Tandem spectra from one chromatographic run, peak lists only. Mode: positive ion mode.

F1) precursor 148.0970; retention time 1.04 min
70.0667 Th, 21
84.0452 Th, 9
98.0351 Th, 98
98.0710 Th, 14
105.0311 Th, 6
112.0870 Th, 13
113.0587 Th, 69
114.0656 Th, 8
126.0658 Th, 24
140.0812 Th, 100

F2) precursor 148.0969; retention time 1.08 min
70.0668 Th, 21
84.0457 Th, 7
98.0351 Th, 93
98.0701 Th, 7
112.0873 Th, 13
113.0578 Th, 83
126.0662 Th, 31
139.0766 Th, 4
140.0817 Th, 100

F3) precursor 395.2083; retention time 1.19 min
147.1124 Th, 15
150.0904 Th, 41
168.1125 Th, 46
182.1169 Th, 17
198.1105 Th, 22
216.1223 Th, 100
309.1796 Th, 55
310.1817 Th, 16
339.1913 Th, 20
357.2003 Th, 29

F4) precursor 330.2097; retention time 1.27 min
84.0462 Th, 8
105.0329 Th, 21
110.0706 Th, 15
114.0657 Th, 100
129.1046 Th, 7
149.0591 Th, 100
168.0766 Th, 8
168.1123 Th, 9
172.0098 Th, 8
182.1275 Th, 17

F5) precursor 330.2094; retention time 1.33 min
105.0348 Th, 17
110.0698 Th, 10
114.0662 Th, 100
122.0587 Th, 12
149.0589 Th, 85
170.0910 Th, 11
172.0077 Th, 12
182.1305 Th, 13
198.0871 Th, 9
328.1839 Th, 12

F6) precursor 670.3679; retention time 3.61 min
129.1001 Th, 8
155.0786 Th, 32
205.0768 Th, 7
226.1519 Th, 11
254.1463 Th, 34
369.1717 Th, 21
458.2184 Th, 100
459.2205 Th, 30
622.0204 Th, 7
670.3624 Th, 5

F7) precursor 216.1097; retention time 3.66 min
91.0534 Th, 12
105.0683 Th, 8
115.0527 Th, 29
117.0679 Th, 51
131.0704 Th, 8
132.0784 Th, 25
146.0937 Th, 100
147.0978 Th, 8
160.0736 Th, 10
216.1093 Th, 36

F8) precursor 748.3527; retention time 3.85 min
86.0957 Th, 41
187.1049 Th, 88
215.0998 Th, 100
242.1467 Th, 45
263.1358 Th, 48
264.1404 Th, 23
292.1333 Th, 25
328.1820 Th, 43
554.2645 Th, 54
555.2689 Th, 22

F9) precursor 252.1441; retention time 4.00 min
96.0665 Th, 5
110.0694 Th, 41
122.0337 Th, 12
137.0577 Th, 100
138.0607 Th, 8
156.0746 Th, 24
163.1174 Th, 5
164.0782 Th, 6

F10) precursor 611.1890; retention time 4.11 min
86.0960 Th, 6
120.0794 Th, 6
129.1003 Th, 12
301.0657 Th, 100
302.0696 Th, 18
303.0810 Th, 16
463.1152 Th, 8

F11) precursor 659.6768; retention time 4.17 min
141.0974 Th, 34
169.0918 Th, 62
169.1286 Th, 38
183.1433 Th, 53
211.1372 Th, 100
262.1112 Th, 30
316.1563 Th, 30
430.1956 Th, 44
529.2621 Th, 33
659.6759 Th, 32

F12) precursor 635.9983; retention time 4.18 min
141.0980 Th, 40
169.0923 Th, 61
169.1284 Th, 44
183.1433 Th, 59
211.1375 Th, 100
310.2026 Th, 29
316.1559 Th, 36
430.1959 Th, 57
529.2619 Th, 36
532.5980 Th, 29

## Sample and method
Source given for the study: food metagenome
Instrument: maXis
Material: spiced, cooked chicken in chicken biryani
Method: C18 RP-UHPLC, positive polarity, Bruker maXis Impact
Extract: ethanol
Project: GFOP - Food - Plate5 meat
Keywords: Global FoodOmics, food, metabolome, meat, raw, microbiome
Repository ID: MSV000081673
